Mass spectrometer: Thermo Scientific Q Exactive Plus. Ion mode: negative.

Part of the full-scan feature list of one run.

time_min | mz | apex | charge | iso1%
10.31 | 421.2598 | 2.9e5 | 1 | 27
10.31 | 467.2653 | 2.4e5 | 1 | 28
10.31 | 429.1956 | 1.6e5 | 1 | 19
10.31 | 163.0403 | 8.3e4 | - | -
10.33 | 499.3279 | 8.9e4 | 1 | 35
10.34 | 569.3157 | 1.1e5 | 1 | 34
10.35 | 396.1489 | 6.8e5 | 1 | 20
10.35 | 535.3758 | 1.2e5 | 1 | 35
10.37 | 146.9661 | 5.4e5 | - | -
10.38 | 431.1384 | 1.7e5 | 1 | 23
10.38 | 384.2507 | 8.3e4 | - | -
10.39 | 480.2969 | 2.1e5 | 1 | 32
10.39 | 364.1803 | 1.6e5 | 1 | 17
10.39 | 520.2919 | 1.2e5 | 1 | 29
10.39 | 503.3381 | 1.1e5 | 1 | 38
10.39 | 549.3437 | 1.1e5 | 1 | 32
10.39 | 293.1034 | 8.2e4 | 1 | 15
10.40 | 272.1295 | 9.4e5 | 1 | 17
10.40 | 625.3419 | 4.4e5 | 1 | 34
10.40 | 1047.5641 | 3.2e5 | 1 | 53
10.41 | 624.3392 | 3.8e5 | - | -
10.41 | 484.2743 | 1.9e5 | 1 | 30
10.41 | 693.3531 | 1.4e5 | 1 | 43
10.42 | 381.2286 | 1.7e5 | 1 | 21
10.42 | 178.9781 | 1.0e5 | - | -
10.43 | 571.3078 | 7.7e4 | 1 | 31
10.43 | 225.1136 | 1.1e5 | 1 | 13
10.44 | 583.2949 | 7.5e4 | 1 | 31
10.45 | 497.3126 | 1.8e5 | 1 | 34
10.46 | 660.3429 | 2.1e5 | 1 | 41
10.47 | 146.9661 | 5.3e5 | - | -
10.47 | 207.9189 | 7.5e4 | - | -
10.47 | 567.2998 | 7.4e4 | 1 | 33
10.47 | 1091.5716 | 2.8e5 | 1 | 55
10.50 | 426.1960 | 2.7e5 | 1 | 21
10.50 | 731.3863 | 1.7e5 | 1 | 47
10.50 | 607.3142 | 3.1e5 | 1 | 40
10.52 | 534.3076 | 2.8e5 | 1 | 33
10.52 | 498.2899 | 2.0e5 | 1 | 33
10.52 | 329.2336 | 1.2e5 | 1 | 20
10.54 | 392.2116 | 1.0e5 | 1 | 19
10.55 | 413.2007 | 3.7e5 | 1 | 25
10.55 | 567.3180 | 1.6e5 | 1 | 36
10.55 | 276.1607 | 4.5e5 | 1 | 16
10.55 | 1135.5983 | 2.4e5 | 1 | 57
10.55 | 529.3386 | 1.9e5 | 1 | 29
10.56 | 453.2874 | 2.2e5 | 1 | 29
10.58 | 468.2600 | 1.3e5 | 1 | 32
10.58 | 490.2812 | 1.2e5 | - | -
10.58 | 146.9661 | 6.2e5 | - | -
10.58 | 473.2523 | 2.7e5 | 1 | 25
10.58 | 429.1954 | 9.9e4 | 1 | 23
10.58 | 811.5602 | 8.0e4 | 1 | 64
10.58 | 456.1700 | 7.4e4 | 1 | 21
10.60 | 351.2180 | 1.3e5 | 1 | 28
10.60 | 385.2349 | 7.6e4 | 1 | 22
10.61 | 485.2217 | 5.1e5 | 1 | 27
10.61 | 527.3230 | 8.2e4 | - | -
10.62 | 271.1554 | 9.6e4 | 1 | 14
10.63 | 1179.6253 | 1.6e5 | 1 | 60
10.63 | 411.2392 | 1.3e5 | 1 | 24
10.64 | 506.3126 | 2.3e5 | 1 | 28
10.64 | 482.2300 | 1.6e5 | 1 | 31
10.64 | 499.3284 | 7.4e4 | 1 | 28
10.66 | 531.3001 | 2.8e5 | 1 | 25
10.66 | 129.9758 | 1.1e5 | - | -
10.67 | 379.2127 | 4.3e5 | 1 | 24
10.67 | 480.2140 | 8.6e4 | 1 | 31
10.67 | 485.1853 | 2.5e5 | 1 | 24
10.67 | 456.2604 | 2.2e5 | 1 | 26
10.67 | 337.0332 | 2.0e5 | 1 | 18
10.67 | 393.2649 | 1.9e5 | 1 | 26
10.67 | 539.0986 | 1.1e5 | 1 | 31
10.67 | 354.0622 | 1.1e5 | 1 | 17
10.67 | 1091.5714 | 9.5e4 | 1 | 57
10.67 | 332.0414 | 8.5e4 | - | -
10.68 | 146.9661 | 8.1e5 | - | -
10.68 | 331.1302 | 1.3e5 | 1 | 17
10.68 | 551.2685 | 7.5e4 | 1 | 30
10.69 | 387.2028 | 3.2e5 | 1 | 21
10.70 | 529.2844 | 1.9e5 | 1 | 28
10.71 | 215.1291 | 7.0e5 | 1 | 13
10.72 | 745.3658 | 1.1e5 | 1 | 37
10.72 | 513.3438 | 3.6e5 | 1 | 29
10.72 | 357.0867 | 1.2e5 | 1 | 19
10.72 | 293.0705 | 8.0e4 | - | -
10.72 | 651.1660 | 7.5e4 | 1 | 41
10.74 | 371.1173 | 2.9e5 | 1 | 19
10.74 | 514.2849 | 2.2e5 | 1 | 28
10.75 | 427.1798 | 3.5e5 | 1 | 25
10.75 | 453.2862 | 3.1e5 | 1 | 26
10.76 | 146.9661 | 5.6e5 | - | -
10.77 | 607.3141 | 4.4e5 | 1 | 36
10.77 | 511.3281 | 1.8e5 | 1 | 35
10.79 | 378.1019 | 2.3e5 | 1 | 21
10.79 | 547.2949 | 9.7e4 | 1 | 30
10.79 | 499.3281 | 3.2e5 | 1 | 28
10.79 | 491.2631 | 1.8e5 | 1 | 28
10.79 | 486.2710 | 1.6e5 | 1 | 25
10.79 | 508.2918 | 1.1e5 | 1 | 30
